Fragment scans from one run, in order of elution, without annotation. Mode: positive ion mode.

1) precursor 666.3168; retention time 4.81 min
     ProductMz    Rel. Int. %
=============================
      125.0973             13
      129.0680             19
      155.0683             53
      173.0810             30
      217.1065             22
      245.1423             18
      287.1651             13
      322.2208             13
      347.1858             15
      377.2259             13
      467.2285             16
      587.2661             15
      649.3013            100
      650.3080             33

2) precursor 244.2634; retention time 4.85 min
     ProductMz    Rel. Int. %
=============================
       95.0862              9
       97.0990              4
      116.0693              5
      128.9965              4
      138.0630              7
      147.1140              5
      155.0672             12
      159.1196              4
      185.1189              4
      226.1891              5
      226.2515              6
      234.1213              5
      239.0662              4
      244.2619            100

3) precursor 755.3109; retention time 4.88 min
     ProductMz    Rel. Int. %
=============================
      129.0691              8
      131.0839              7
      141.0670              9
      155.0859             12
      167.0866              7
      169.0984              8
      193.1004              9
      195.1198             14
      253.1556             12
      365.1304              8
      395.1796             14
      492.3131              7
      752.4663             11
      755.3104            100

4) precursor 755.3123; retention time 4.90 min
     ProductMz    Rel. Int. %
=============================
      117.0690              5
      119.0833              6
      129.0665              6
      167.0835              7
      169.0958              6
      171.1197              6
      219.0975              5
      335.1595              7
      365.1373              8
      411.2325              5
      455.2047              5
      515.2244              5
      753.4661              5
      755.3090            100

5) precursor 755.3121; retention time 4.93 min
     ProductMz    Rel. Int. %
=============================
      128.0904              6
      129.0722              8
      131.0861              9
      149.0933              9
      155.0851             10
      159.1172             11
      187.1044              8
      253.1564              7
      297.1853              7
      365.1367             10
      397.2289              7
      476.4608              6
      753.3905              6
      755.3107            100

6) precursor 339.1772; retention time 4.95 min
     ProductMz    Rel. Int. %
=============================
      109.0360              5
      123.0821              7
      156.0748              5
      163.1108              4
      185.1326              4
      208.1081              5
      211.0914              4
      274.1584              5
      277.2252              5
      306.1842              5
      337.1045            100
      337.1960              9
      337.2326             10
      339.1797             11

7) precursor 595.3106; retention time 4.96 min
     ProductMz    Rel. Int. %
=============================
       97.0629              8
      125.0933              7
      209.0757             10
      225.1080              9
      227.1276              8
      279.1566             14
      337.0996              9
      395.2104              7
      575.2861              7
      577.3351              8
      578.3476              8
      592.3601              7
      593.3297             13
      595.3080            100

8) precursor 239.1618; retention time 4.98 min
     ProductMz    Rel. Int. %
=============================
      105.0321             49
      106.0322              6
      118.0980              7
      119.0831              8
      123.0798              6
      147.8964              6
      158.0580              7
      163.0744            100
      164.0759             14
      205.1558              7
      223.1673              6
      229.1048              6
      237.1458              7
      239.1597             91

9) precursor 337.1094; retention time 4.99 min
     ProductMz    Rel. Int. %
=============================
       91.0517             34
      109.0671             34
      111.1114             30
      141.0693             32
      151.1124             34
      163.0722             31
      171.0157             30
      189.0866             31
      207.1426             34
      241.0839             31
      317.2086             31
      334.7527             36
      335.1861             45
      335.2196            100

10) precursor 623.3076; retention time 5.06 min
     ProductMz    Rel. Int. %
=============================
       93.0717              4
       96.0860              4
      102.0696              4
      209.0751              5
      272.9021              4
      323.1279              4
      365.1324              4
      381.1990              5
      437.2094              5
      506.2572              4
      585.3239              6
      621.3314              6
      621.3963              7
      623.3036            100

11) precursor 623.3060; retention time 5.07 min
     ProductMz    Rel. Int. %
=============================
      123.0798              8
      189.0524              7
      195.0989              6
      209.0766              7
      210.1175              5
      227.1235              7
      265.1057              6
      337.1017              7
      567.3159              6
      608.3380              5
      620.3813              9
      621.3447              8
      621.3695              5
      623.3018            100

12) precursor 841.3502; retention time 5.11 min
     ProductMz    Rel. Int. %
=============================
       91.0521             12
       95.0849             13
      105.0660             16
      121.0633             11
      129.0710             12
      131.0836             21
      159.1120             13
      169.0924             12
      185.0935             11
      201.0897             11
      212.1165             12
      279.1680             14
      839.4219             12
      841.3449            100

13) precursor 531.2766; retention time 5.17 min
     ProductMz    Rel. Int. %
=============================
       91.0534              4
      107.0832              6
      119.0846            100
      120.0875              8
      133.0651             16
      217.1145              5
      235.1456              6
      243.0971              5
      261.1107              5
      263.1266             24
      307.1150              5
      397.2001              6
      529.3422              6
      531.2737             16

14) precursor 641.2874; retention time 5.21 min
     ProductMz    Rel. Int. %
=============================
       97.0257             12
      227.0586             29
      227.1259             25
      245.0676             32
      259.0852             13
      263.0779             21
      271.0857             14
      283.0796             12
      319.1022             14
      429.2972             16
      453.2563             16
      605.3973             19
      625.3636             15
      641.2817            100

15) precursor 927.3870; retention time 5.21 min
     ProductMz    Rel. Int. %
=============================
      129.0655             10
      145.1022             15
      222.1300             11
      247.1434             16
      250.9138             11
      261.1623             10
      305.1945             21
      425.2302             10
      567.2523             14
      687.2977             13
      923.0101             40
      924.0102             33
      925.5388             13
      927.3804            100

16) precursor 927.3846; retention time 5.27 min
     ProductMz    Rel. Int. %
=============================
       95.0454              7
      119.0809              6
      143.0801              9
      219.1101              6
      221.1261              6
      305.1877             10
      365.2098              8
      447.2060              7
      567.2468             14
      627.2774              6
      923.0084             55
      924.0109             33
      924.4446              9
      927.3793            100

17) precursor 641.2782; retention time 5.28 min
     ProductMz    Rel. Int. %
=============================
      129.0664             10
      131.0830             10
      143.0876             10
      144.0905              9
      145.0978              8
      147.1165              9
      200.1577              7
      231.1346              8
      331.1867              9
      335.2198             15
      336.2188              9
      337.1075              9
      397.2200              7
      641.2745            100

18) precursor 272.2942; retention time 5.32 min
     ProductMz    Rel. Int. %
=============================
      111.9786              7
      114.0647              7
      123.1152             11
      135.1145              7
      137.1348              7
      193.1351              7
      209.1562              7
      220.0539              7
      235.0837              7
      235.2044              7
      237.1852              9
      245.0764              7
      257.1642              7
      272.2952            100

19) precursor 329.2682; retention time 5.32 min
     ProductMz    Rel. Int. %
=============================
      105.0335             19
      137.1325             13
      149.0583            100
      155.1015             23
      163.1118             17
      177.1246             14
      183.1389             12
      207.1412             13
      219.2118             22
      241.1920             15
      277.2134             20
      293.0662             13
      293.2110             14
      327.0761             16

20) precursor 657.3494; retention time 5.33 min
     ProductMz    Rel. Int. %
=============================
      107.0859             15
      125.0978             24
      227.1271             61
      228.1235             15
      347.1824             39
      397.2194             23
      415.2286             44
      416.2319             15
      469.2422            100
      470.2470             15
      621.3271             42
      622.3389             17
      639.3361             52
      640.3476             16

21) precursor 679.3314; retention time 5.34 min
     ProductMz    Rel. Int. %
=============================
      141.0930              3
      278.8262              2
      334.2184              3
      337.1032             60
      338.1044             13
      339.1065              4
      347.1903              3
      365.1345            100
      365.1913              7
      366.1379             32
      367.1376              8
      623.3425              3
      677.4581              4
      679.3259             12

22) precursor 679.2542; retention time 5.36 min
     ProductMz    Rel. Int. %
=============================
      149.0578              7
      165.0881              6
      171.0963              9
      299.1488              7
      331.1866              7
      337.1037             70
      338.1048             14
      362.3233             27
      363.1756             10
      363.3357              8
      365.1328            100
      365.1907              7
      366.1389             30
      523.7717              7

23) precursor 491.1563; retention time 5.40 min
     ProductMz    Rel. Int. %
=============================
      105.0328             11
      149.0588             16
      160.9890              2
      249.0410              2
      267.0518              5
      334.0950            100
      335.0992              9
      336.0919              4
      371.0778              8
      389.0894              3
      475.1049             15
      476.1082              4

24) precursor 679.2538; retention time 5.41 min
     ProductMz    Rel. Int. %
=============================
      159.1196              5
      337.1025             78
      338.1064             11
      339.1190              4
      347.1642              3
      363.2123              4
      365.1357            100
      365.2351              3
      366.1374             25
      412.3722              3
      481.5427              4
      657.9158              3
      677.3256              5
      677.3921              5

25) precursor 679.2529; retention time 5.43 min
     ProductMz    Rel. Int. %
=============================
       95.0830              4
      133.1019              7
      157.1022              5
      175.1457              3
      185.0757              4
      337.1019             55
      338.1050              8
      365.1345            100
      366.1368             22
      367.1415              6
      381.2263              3
      453.3377              4
      643.4145              4
      677.4045              7

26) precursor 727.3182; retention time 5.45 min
     ProductMz    Rel. Int. %
=============================
       91.0536              5
      119.0823              6
      129.0676              8
      155.0820              5
      157.0996              5
      169.0946              6
      225.1611             14
      346.2153              6
      349.1980              5
      411.2365             25
      555.3251              6
      724.4393              8
      725.4111              8
      727.3137            100

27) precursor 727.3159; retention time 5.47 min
     ProductMz    Rel. Int. %
=============================
       91.0506              7
      105.0695              7
      131.0858              7
      177.0850              7
      183.1132             10
      185.0947              7
      189.0867              8
      225.1618              7
      241.1056              7
      337.1009              9
      695.3923              8
      711.4012              7
      725.4102             12
      727.3140            100

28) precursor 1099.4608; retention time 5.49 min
     ProductMz    Rel. Int. %
=============================
      117.0684             10
      131.0855              7
      167.0868              9
      207.1198             10
      227.1313              7
      477.2592              9
      679.3086             18
      739.3296             10
      799.3506             11
      800.3489              9
      919.3962             10
      979.4156             11
      980.3976              9
     1099.4531            100

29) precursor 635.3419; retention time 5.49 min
     ProductMz    Rel. Int. %
=============================
      204.0838             10
      205.0620             11
      227.1310             21
      249.1268             12
      269.1157             12
      291.1931             13
      337.1030            100
      338.1157             11
      365.1360             61
      423.2349             12
      499.3212             11
      633.3549             16
      633.3940             12
      635.3378             37

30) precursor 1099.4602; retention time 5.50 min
     ProductMz    Rel. Int. %
=============================
      219.1172              8
      417.2461              9
      619.2920              7
      679.3205              6
      680.3302              7
      739.3231              6
      740.3369              6
      799.3430              6
      859.3696             11
      919.3933              9
      979.4079              8
     1095.5042              6
     1096.5065              6
     1099.4520            100

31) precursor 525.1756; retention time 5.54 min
     ProductMz    Rel. Int. %
=============================
      125.0551              4
      143.1037              3
      149.1320              3
      150.0584              3
      163.0711              4
      255.1498              3
      265.2125              3
      295.1048              3
      471.3389              3
      489.3630              6
      505.3571              3
      523.3179             11
      523.3571              4
      525.1723            100

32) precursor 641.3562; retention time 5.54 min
     ProductMz    Rel. Int. %
=============================
       99.0433             16
      125.0950             26
      145.0993             30
      153.0891             16
      227.1263            100
      397.2183             62
      398.2216             17
      415.2292             88
      453.2444             86
      454.2492             34
      607.3489             19
      623.3421             73
      624.3449             53
      639.3810             20

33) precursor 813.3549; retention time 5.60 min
     ProductMz    Rel. Int. %
=============================
       91.0550              6
      107.0482              7
      117.0680              6
      131.0856              6
      183.1145              7
      195.1172              6
      197.1271              6
      251.1846              7
      311.1942              7
      433.2068              6
      513.2468              6
      732.3514              7
      810.4167              6
      813.3500            100

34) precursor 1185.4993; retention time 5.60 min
     ProductMz    Rel. Int. %
=============================
      119.0830              8
      129.0680              8
      443.2587             13
      503.2799             10
      765.3347             12
      885.3925             14
      945.4089             12
     1005.4277             20
     1006.4522              8
     1065.4406             13
     1066.4497              8
     1067.4501              8
     1182.5713              9
     1185.4902            100

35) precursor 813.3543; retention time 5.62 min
     ProductMz    Rel. Int. %
=============================
       92.0553             10
      143.0835              8
      157.1033              8
      159.1145              7
      169.0981              9
      183.1118             12
      209.1295              9
      311.1933              8
      312.2013              8
      431.2376              8
      453.2192             12
      513.2413              8
      811.4901              8
      813.3483            100

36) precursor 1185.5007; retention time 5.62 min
     ProductMz    Rel. Int. %
=============================
      383.2295             11
      443.2568             19
      503.2772             14
      765.3422             11
      825.3604             11
      826.3719             10
      886.3933             10
      945.4085             18
     1005.4244             19
     1065.4604             28
     1125.4738             13
     1181.5529             10
     1182.5420             12
     1185.4907            100

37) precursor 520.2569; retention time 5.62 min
     ProductMz    Rel. Int. %
=============================
      105.0313             43
      117.0895             22
      149.0234             15
      163.0742            100
      164.0768             12
      192.1184             17
      207.0654             14
      221.1188             19
      261.1046             13
      262.1134             12
      283.1484             11
      370.1245             13
      517.3018             14
      518.3189             19

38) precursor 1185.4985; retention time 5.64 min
     ProductMz    Rel. Int. %
=============================
      131.0836             11
      195.1164             13
      765.3507             24
      825.3591             17
      826.3768             12
      945.4058             25
     1005.4295             26
     1006.4402             14
     1065.4603             18
     1066.4626             15
     1125.4667             11
     1181.5405             20
     1182.5436             13
     1185.4901            100

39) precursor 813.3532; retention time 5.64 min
     ProductMz    Rel. Int. %
=============================
      145.0928             15
      163.1143             15
      209.1331             11
      251.1758             14
      311.1968             15
      377.2151             10
      400.2497             11
      475.2979             10
      475.9700             13
      499.3098             10
      529.8132             11
      811.3559             13
      811.5397             11
      813.3552            100

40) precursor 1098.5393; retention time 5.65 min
     ProductMz    Rel. Int. %
=============================
      111.0425             28
      141.0670             11
      155.0685             46
      156.0728             18
      173.0789             19
      217.1050             11
      220.1158             11
      261.1288             17
      327.1395             13
      389.1730             14
      433.2089             11
      434.2049             11
     1081.5032             12
     1098.5311            100

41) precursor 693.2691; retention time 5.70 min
     ProductMz    Rel. Int. %
=============================
      125.0930             11
      143.0860              8
      161.0995              9
      201.1265              8
      351.1204             64
      352.1243             17
      353.1296              9
      365.1347            100
      366.1406             22
      367.1495             10
      471.2779              9
      655.4174              8
      691.3566             10
      691.4130              8

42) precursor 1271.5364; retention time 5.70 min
     ProductMz    Rel. Int. %
=============================
      143.0869             13
      469.2749             16
      529.2867             13
      851.3821             12
      911.3952             14
      912.4085             16
     1031.4469             19
     1092.4613             12
     1151.4774             17
     1152.4814             18
     1211.5024             19
     1212.5198             12
     1268.6036             12
     1271.5287            100

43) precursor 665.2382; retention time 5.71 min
     ProductMz    Rel. Int. %
=============================
      337.1029             79
      338.1083             17
      351.1179            100
      352.1233             42
      353.1227              6
      365.1342              7
      366.1387              7
      461.2800              6
      470.3312              5
      489.2345              6
      501.2599              6
      663.3290             10
      663.3442              7
      663.3870              9

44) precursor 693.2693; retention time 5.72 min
     ProductMz    Rel. Int. %
=============================
      233.0944             18
      255.1723             15
      337.1024             15
      351.1180             82
      352.1201             23
      365.1357            100
      366.1366             41
      367.1398             12
      379.2481             12
      417.2721             11
      432.2850             11
      575.3570             12
      691.3959             25
      691.4612             13

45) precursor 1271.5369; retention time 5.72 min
     ProductMz    Rel. Int. %
=============================
      120.0876              9
      911.3887             12
      971.4274             14
     1031.4357             18
     1092.4636             11
     1093.4742              8
     1151.4875             21
     1153.4812              9
     1211.5062             15
     1212.5250             19
     1213.5216              9
     1267.5735              9
     1268.5800              9
     1271.5284            100

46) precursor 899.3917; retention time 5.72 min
     ProductMz    Rel. Int. %
=============================
      117.0671              6
      145.1015              6
      171.1148              5
      183.1166              9
      195.1131              6
      209.1227              6
      277.1922             12
      337.2160              7
      539.2638              6
      599.2798              8
      818.3759              6
      819.3774              7
      896.4300              7
      899.3871            100

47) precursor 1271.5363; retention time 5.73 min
     ProductMz    Rel. Int. %
=============================
      193.0992             11
      589.3170             11
      791.3568             12
      971.4214             11
     1031.4447             14
     1091.4637             15
     1152.4811             21
     1153.4868             11
     1211.5117             23
     1213.4923             18
     1267.5795             11
     1268.5887             12
     1269.5900             12
     1271.5306            100

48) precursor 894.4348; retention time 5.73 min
     ProductMz    Rel. Int. %
=============================
       91.0529             22
       93.0680             26
      128.0589             22
      195.1200             41
      221.1324             22
      247.1369             22
      277.1947             32
      337.2168             36
      457.2547             26
      577.2982             32
      817.3835             91
      818.3844             41
      877.4736             24
      894.4366            100

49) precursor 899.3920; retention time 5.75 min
     ProductMz    Rel. Int. %
=============================
      118.0699              8
      131.0833             11
      133.1007              8
      183.1145             10
      197.1310              7
      236.1503              8
      277.1956             12
      295.2123              9
      479.2359              9
      599.2816             12
      600.2759              7
      818.3749              8
      895.5273              7
      899.3862            100

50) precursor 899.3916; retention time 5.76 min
     ProductMz    Rel. Int. %
=============================
      121.0984              6
      145.1003              6
      207.1172              6
      277.1916              8
      325.2042              5
      419.2339              6
      458.2676              7
      479.2463              7
      539.2645              6
      795.3497              6
      818.3863              8
      897.3708              6
      897.4185              7
      899.3856            100

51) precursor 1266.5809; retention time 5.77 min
     ProductMz    Rel. Int. %
=============================
      131.0845             20
      224.1486             21
      231.1122             22
      273.1565             21
      295.1653             19
      406.2224             19
      409.2469             25
      469.2767             29
     1031.4437             22
     1091.4661             22
     1151.4883             54
     1152.5081             20
     1211.5072             55
     1266.5746            100

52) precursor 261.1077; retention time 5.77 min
     ProductMz    Rel. Int. %
=============================
       97.0472              6
      105.0707              7
      119.0505              7
      121.1028              7
      136.1146              6
      139.0717             11
      141.0859              6
      163.1118              6
      165.0851              7
      171.1483              6
      179.1732              7
      216.0816              6
      247.0973              7
      261.1086            100

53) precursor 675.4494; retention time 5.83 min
     ProductMz    Rel. Int. %
=============================
      149.0554             22
      163.0739             17
      277.2117             15
      281.1581             16
      337.1010             60
      338.1065             21
      365.1351            100
      366.1399             42
      453.2592             14
      639.4199             18
      640.4252             14
      657.4518             15
      673.3791             17
      673.4278             16

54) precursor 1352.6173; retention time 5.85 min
     ProductMz    Rel. Int. %
=============================
      154.0743             15
      231.1083             18
      239.1424             19
      247.1480             26
      253.1514             14
      341.1909             18
      555.3012             22
      676.3624             17
      735.3667             17
     1177.4949             19
     1237.5175             39
     1297.5378             29
     1298.5465             25
     1352.6068            100

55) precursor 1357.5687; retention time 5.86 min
     ProductMz    Rel. Int. %
=============================
      119.0870             10
      735.3782             10
      997.4321              9
     1057.4509             12
     1177.4979             15
     1179.5050             16
     1237.5409             29
     1238.5201              9
     1297.5438             36
     1298.5323             21
     1299.5580             10
     1352.5972             10
     1353.6060             12
     1357.5717            100

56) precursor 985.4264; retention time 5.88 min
     ProductMz    Rel. Int. %
=============================
      111.0800             12
      131.0837             16
      157.1027             12
      168.0854             14
      183.1132             15
      192.0922             14
      205.0990             18
      211.1449             13
      221.1347             13
      565.2673             14
      625.2943             15
      686.3267             13
      745.3472             15
      985.4224            100

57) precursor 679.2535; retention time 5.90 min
     ProductMz    Rel. Int. %
=============================
      227.1282              3
      317.1760              3
      335.1870              6
      337.1030            100
      337.1934              5
      338.1082             23
      339.1222              2
      365.1343             52
      366.1370             15
      367.1351              4
      381.1840              3
      677.3360              8
      677.4169              2

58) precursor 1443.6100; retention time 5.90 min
     ProductMz    Rel. Int. %
=============================
      543.2979              8
      613.3477              8
      762.3774              6
     1083.4589             11
     1204.5054              6
     1263.4922              7
     1263.5468              8
     1264.5566             10
     1323.5674             23
     1324.5608             18
     1383.5709             23
     1384.5814             19
     1385.5809             11
     1443.6027            100

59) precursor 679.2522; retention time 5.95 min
     ProductMz    Rel. Int. %
=============================
      213.1284              3
      335.2112              3
      337.1027            100
      338.1069             14
      338.1991              2
      339.1131              3
      365.1335             68
      366.1378             16
      367.1320              5
      471.2239              2
      676.4028              4
      677.3914              4

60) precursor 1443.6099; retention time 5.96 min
     ProductMz    Rel. Int. %
=============================
      582.3297              8
      762.4078              9
     1084.4985              8
     1263.5162              9
     1264.5432             10
     1323.5463             13
     1326.5802             11
     1383.5823             37
     1384.5795             28
     1385.5840             15
     1386.5948              8
     1439.6526             14
     1440.6652             12
     1443.6002            100

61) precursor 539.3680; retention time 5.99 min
     ProductMz    Rel. Int. %
=============================
      107.0850              9
      133.0841             12
      149.0941              8
      226.1234              9
      233.1874             17
      261.1103              9
      375.2064              9
      475.2896             14
      519.3348              8
      530.8517             34
      531.3515             17
      533.3221             12
      537.3278             24
      539.3638            100

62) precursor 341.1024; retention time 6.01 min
     ProductMz    Rel. Int. %
=============================
      105.0326             52
      149.0590             12
      149.1200              5
      155.1060              5
      163.0741            100
      164.0772              5
      169.1567              5
      177.0835              5
      188.1529              5
      189.1359              5
      194.1289              5
      207.1312              5
      327.0750              5
      339.1147              8

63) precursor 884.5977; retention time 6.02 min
     ProductMz    Rel. Int. %
=============================
      135.1237              7
      141.0954              8
      147.0804              9
      193.1213              7
      227.1273              9
      233.1894             12
      374.3673              8
      469.1807             11
      482.3460              9
      557.3195              7
      614.2684              7
      867.5740             10
      868.5815              8
      884.5934            100

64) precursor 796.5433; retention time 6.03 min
     ProductMz    Rel. Int. %
=============================
      108.0873              4
      119.0875              5
      121.0644              4
      135.0830              5
      147.0786              8
      166.1270              4
      233.1879              6
      277.2152              6
      293.1718              4
      299.1387              4
      481.0196              4
      779.5137              8
      780.5289              4
      796.5415            100

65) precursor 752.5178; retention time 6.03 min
     ProductMz    Rel. Int. %
=============================
      117.0683              6
      119.0832              6
      147.0804              7
      163.0756              6
      233.1886             16
      252.0568              8
      334.6875              7
      365.1381             17
      366.1332              6
      409.2537              8
      544.2480              5
      735.4861             11
      749.4172              6
      752.5118            100

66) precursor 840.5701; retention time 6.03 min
     ProductMz    Rel. Int. %
=============================
      105.0740              9
      109.0651             13
      109.0962              9
      121.0609             12
      233.1822             10
      245.0733             14
      370.1249             10
      420.7516             12
      517.7696             10
      545.3385             13
      646.6186             10
      821.4591             10
      822.5024             11
      840.5638            100

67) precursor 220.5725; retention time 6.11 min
     ProductMz    Rel. Int. %
=============================
      105.0317            100
      106.0424              9
      160.9900             11
      163.0717             34
      164.9809             12
      178.9993             23
      195.0268             10
      197.0110             30
      200.0590             26
      209.0614             88
      210.0670             16
      211.0643              9
      215.0223             19
      218.0669             26

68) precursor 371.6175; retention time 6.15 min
     ProductMz    Rel. Int. %
=============================
      105.0324            100
      106.0359              8
      107.0912             10
      163.0743             80
      176.0098              8
      280.0193              8
      283.1052              8
      309.0851              9
      310.0858             13
      335.0149              9
      337.3065             10
      357.3134             10
      369.1002              9
      370.1124             41

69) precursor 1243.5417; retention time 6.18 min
     ProductMz    Rel. Int. %
=============================
      117.0675             13
      141.0681             20
      501.3015             15
      943.4280             17
     1003.4494             19
     1063.4761             15
     1123.4772             16
     1123.5203             17
     1183.4954             37
     1184.5105             24
     1184.5524             17
     1239.5823             16
     1240.5874             17
     1243.5325            100

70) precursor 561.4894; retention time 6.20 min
     ProductMz    Rel. Int. %
=============================
       91.0517              6
       93.0647              6
      109.1002              6
      119.0839              7
      121.0975              7
      149.0604              7
      261.1102              8
      275.1269              6
      307.2632              7
      365.1402              7
      419.3090              6
      471.7203              6
      559.3261             12
      561.4866            100

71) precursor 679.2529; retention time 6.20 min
     ProductMz    Rel. Int. %
=============================
      119.0831              3
      277.2282              3
      323.1173              3
      337.1033             37
      337.2032              4
      338.1054              7
      338.2044              3
      339.1149              4
      365.1344            100
      366.1380             26
      367.1389              5
      641.4357              3
      659.4358              3
      677.3898              4

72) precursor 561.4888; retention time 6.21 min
     ProductMz    Rel. Int. %
=============================
      109.1003             13
      143.1019              6
      195.1171              6
      235.1394              5
      249.1831              5
      261.1104             10
      291.9169              5
      366.1385              6
      422.7480              5
      435.3383              6
      515.3429              5
      543.4759              8
      559.3330              8
      561.4874            100

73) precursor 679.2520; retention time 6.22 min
     ProductMz    Rel. Int. %
=============================
      125.0974              3
      307.2612              3
      337.1026             48
      338.1067              9
      344.1591              3
      365.1343            100
      366.1359             21
      367.1394             10
      486.2354              3
      519.3494              3
      531.3338              2
      600.4756              3
      661.4118              5
      677.3741              3

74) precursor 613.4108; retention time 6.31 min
     ProductMz    Rel. Int. %
=============================
      159.1171             13
      317.2083             10
      319.2242             13
      337.1045            100
      338.1031             42
      427.3126              9
      577.3899             19
      578.3940             14
      595.3989             22
      596.4031             22
      610.3591             10
      611.3198             10
      611.3823             16
      613.4056             17

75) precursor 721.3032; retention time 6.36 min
     ProductMz    Rel. Int. %
=============================
      119.0853             12
      247.2062              9
      365.1330             69
      366.1405             36
      379.1506            100
      380.1525             25
      381.1049             13
      381.1559             11
      451.3103             10
      703.4183              9
      705.4221             10
      705.4675             12
      718.4894             11
      719.3938             14

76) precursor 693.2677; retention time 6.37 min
     ProductMz    Rel. Int. %
=============================
      123.0468              9
      137.1325             12
      161.0919             12
      175.1116             10
      337.1010             41
      338.1051             17
      353.2074              9
      365.1340             14
      367.2466             11
      379.1519            100
      380.1528             27
      441.2974              9
      639.4113              9
      691.3750             13

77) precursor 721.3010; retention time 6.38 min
     ProductMz    Rel. Int. %
=============================
      125.0962              8
      177.0883             12
      247.2001              9
      365.1336             61
      366.1414             24
      377.1885              8
      379.1498            100
      380.1511             36
      397.2190              8
      401.2171              8
      438.2454              8
      705.4762             16
      717.4580              8
      719.4454              9

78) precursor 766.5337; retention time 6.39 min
     ProductMz    Rel. Int. %
=============================
      125.0974             12
      177.1141             17
      247.2053             13
      265.1609             13
      371.2043             12
      379.1507             13
      470.3311             13
      523.2670             13
      749.5054             20
      751.4320             11
      763.4194             23
      763.4608             16
      763.5607             12
      766.5277            100

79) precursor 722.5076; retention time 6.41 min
     ProductMz    Rel. Int. %
=============================
       95.0869              9
      184.0692             19
      247.2017             16
      365.1317             50
      366.1381             22
      379.1491             82
      380.1493             19
      381.1523             10
      604.3748              9
      705.4709             15
      706.4846             12
      719.4017             11
      719.4369             10
      722.5034            100

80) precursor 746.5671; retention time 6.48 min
     ProductMz    Rel. Int. %
=============================
      125.0976             11
      133.0854              6
      221.1369              5
      245.1387              5
      266.1655              5
      483.3715              6
      484.3622              9
      547.3365              9
      711.4333              8
      729.5304             14
      731.5367              5
      744.4601              5
      744.5464             19
      746.5605            100

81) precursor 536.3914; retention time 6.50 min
     ProductMz    Rel. Int. %
=============================
      133.0832             16
      436.7704              6
      505.8483              6
      527.8771             54
      528.3774             27
      528.8730              8
      529.3859              7
      530.3526             13
      530.8596              7
      533.3872              9
      533.8714              7
      534.3412             12
      534.8350             14
      536.3889            100

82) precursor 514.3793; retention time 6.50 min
     ProductMz    Rel. Int. %
=============================
      133.0853             16
      227.1265             11
      243.1505              8
      245.1382             18
      414.7551             11
      415.2691             11
      497.3423              8
      505.8630             67
      506.3647             49
      506.8700             17
      508.3387             33
      512.3226             29
      512.8226             15
      514.3745            100

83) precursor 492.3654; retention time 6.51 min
     ProductMz    Rel. Int. %
=============================
      133.0847             13
      375.1937              8
      392.7451             15
      393.2460              9
      395.2260             10
      483.8481             79
      484.3526             43
      484.8497             16
      486.3248             24
      486.8314             18
      487.3295             12
      490.3070             31
      490.8168             11
      492.3633            100

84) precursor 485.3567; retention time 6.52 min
     ProductMz    Rel. Int. %
=============================
      133.0844             48
      301.2727             13
      392.7475             14
      465.3754             36
      466.3853             13
      476.8405             53
      477.3420             23
      477.8490             15
      479.3163             17
      482.4025             87
      483.2914             16
      483.4035             32
      483.8471             47
      485.3510            100

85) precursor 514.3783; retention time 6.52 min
     ProductMz    Rel. Int. %
=============================
      102.0656             10
      133.0845             13
      161.1156              8
      414.7587             15
      463.3420              8
      495.3870             10
      497.3430             12
      505.8619             63
      506.3631             29
      507.3746             12
      508.3372             25
      512.3232              9
      512.4121             18
      514.3742            100

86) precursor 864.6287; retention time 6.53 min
     ProductMz    Rel. Int. %
=============================
      114.9987              3
      131.0845              3
      133.0849              7
      249.1046              5
      265.1588              4
      434.0557              4
      766.4661              4
      847.6017              8
      848.6016              5
      849.6129              4
      861.6159             10
      862.4824              3
      862.6104             10
      864.6251            100

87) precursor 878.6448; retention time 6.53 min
     ProductMz    Rel. Int. %
=============================
      133.0865              3
      173.0915              2
      177.1122              2
      195.1183              2
      205.1615              2
      249.1564              2
      315.0769              2
      315.2851              3
      326.2231              2
      841.5409              2
      861.6132              8
      862.6196              3
      863.6141              3
      878.6378            100

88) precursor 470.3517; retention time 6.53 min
     ProductMz    Rel. Int. %
=============================
      362.2200              9
      370.7330             12
      373.2113             13
      451.3538              9
      453.3167              9
      461.8367            100
      462.3351             37
      462.8394             17
      464.3123             32
      464.8187             14
      465.3182              9
      468.2962             14
      468.3881             11
      470.3502             54

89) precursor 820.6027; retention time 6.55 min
     ProductMz    Rel. Int. %
=============================
      133.0851              3
      177.1104              3
      221.1389              3
      227.1283              3
      257.2460              3
      265.1609              3
      441.2621              3
      803.5760              7
      804.5726              6
      805.5643              4
      817.4954              3
      817.5862              8
      818.5878              6
      820.5963            100

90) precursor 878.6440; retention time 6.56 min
     ProductMz    Rel. Int. %
=============================
      102.0656              3
      133.0838              2
      177.1084              2
      225.1468              2
      249.1737              2
      293.1997              2
      309.1342              2
      441.2616              3
      732.3543              2
      811.5076              2
      861.6113              9
      862.5021              3
      862.6111              5
      878.6403            100

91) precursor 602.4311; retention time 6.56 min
     ProductMz    Rel. Int. %
=============================
      133.0862             13
      233.0770             15
      261.1096             11
      333.1911              6
      365.1346             25
      366.1350              9
      381.0900             14
      479.1658              8
      586.3533              6
      593.9198             10
      594.4106              6
      594.9257              7
      596.3843              6
      602.4269            100

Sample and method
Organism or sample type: Homo sapiens
MS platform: maXis
Material: skin swab
Dataset: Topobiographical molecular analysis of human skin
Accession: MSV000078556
